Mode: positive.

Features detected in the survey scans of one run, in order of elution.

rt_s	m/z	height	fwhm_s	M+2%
900	509.486	2.3e1	6	-
900	539.525	2.0e1	4	-
900	635.585	1.8e1	5	-
900	573.502	1.7e1	5	-
900	561.510	1.6e1	4	-
900	603.556	1.5e1	2	-
900	622.607	4.2e1	3	-
900	636.634	3.7e1	5	-
900	630.575	3.5e1	4	-
901	536.510	5.8e1	5	-
901	578.544	4.6e1	4	-
901	554.543	3.8e1	5	-
901	101.963	1.8e1	5	-
901	726.656	1.4e1	6	-
901	642.451	1.3e1	4	-
901	624.627	3.3e1	3	-
901	542.553	1.5e1	5	-
901	313.899	1.3e1	4	-
902	574.519	4.9e1	3	-
902	636.622	4.1e1	7	-
902	532.476	4.1e1	17	-
902	588.536	3.4e1	4	-
902	644.586	2.8e1	4	-
902	614.551	2.4e1	4	-
902	100.956	1.8e1	5	-
902	718.702	1.7e1	6	-
902	183.953	1.7e1	8	-
902	524.515	5.6e1	3	-
902	618.590	4.7e1	6	-
902	572.496	3.0e1	4	-
902	453.778	2.8e1	3	-
902	509.474	2.2e1	5	-
902	143.064	2.2e1	4	-
903	522.481	5.6e1	5	-
903	482.456	4.6e1	2	-
903	506.464	3.9e1	4	-
903	467.424	1.6e1	6	-
903	613.561	1.3e1	5	-
903	486.483	1.3e1	5	-
903	224.987	1.1e1	4	-
903	496.473	5.0e1	2	-
903	592.561	5.0e1	15	-
903	540.536	4.1e1	10	-
903	284.903	3.0e1	15	-
903	659.621	1.7e1	5	-
903	612.508	1.5e1	4	-
903	147.933	1.2e1	6	-
904	608.597	4.5e1	14	-
904	138.975	3.7e1	7	-
904	582.577	3.6e1	9	-
904	558.486	3.1e1	8	-
904	124.960	1.2e1	5	-
904	149.024	9.1e0	4	-
904	552.534	5.1e1	10	-
904	223.982	4.6e1	7	-
904	567.556	2.3e1	5	-
904	440.412	1.4e1	9	-
904	125.967	1.3e1	3	-
904	457.317	1.3e1	5	-
904	710.663	1.2e1	4	-
904	244.881	1.2e1	3	-
904	458.349	1.2e1	3	-
905	608.585	5.0e1	3	-
905	650.644	2.8e1	3	-
905	686.639	2.7e1	3	-
905	589.535	2.0e1	5	-
905	692.702	2.0e1	7	-
905	550.517	6.1e1	12	-
905	622.619	5.5e1	10	-
905	586.522	2.8e1	3	-
905	495.457	1.9e1	6	-
905	286.912	1.3e1	5	-
905	508.266	9.3e0	4	-
906	594.584	5.5e1	8	-
906	510.495	5.5e1	8	-
906	562.522	5.4e1	9	-
906	596.598	3.7e1	6	-
906	518.456	3.7e1	12	-
906	523.489	3.6e1	4	-
906	146.980	3.5e1	11	-
906	660.638	3.4e1	7	-
906	581.577	2.9e1	5	-
906	554.416	2.3e1	5	-
906	584.605	2.2e1	7	-
906	652.644	1.9e1	4	-
906	559.476	1.7e1	6	-
906	245.873	3.4e1	5	-
906	551.531	3.1e1	13	-
906	470.458	2.7e1	5	-
906	114.011	2.6e1	11	-
906	651.630	2.2e1	3	-
906	483.464	1.9e1	6	-
906	101.960	1.2e1	6	-
906	476.409	1.1e1	4	-
907	574.516	4.6e1	5	-
907	490.426	2.5e1	13	-
907	635.620	2.4e1	3	-
907	559.363	2.3e1	3	-
907	484.472	3.3e1	4	-
907	533.480	2.3e1	5	-
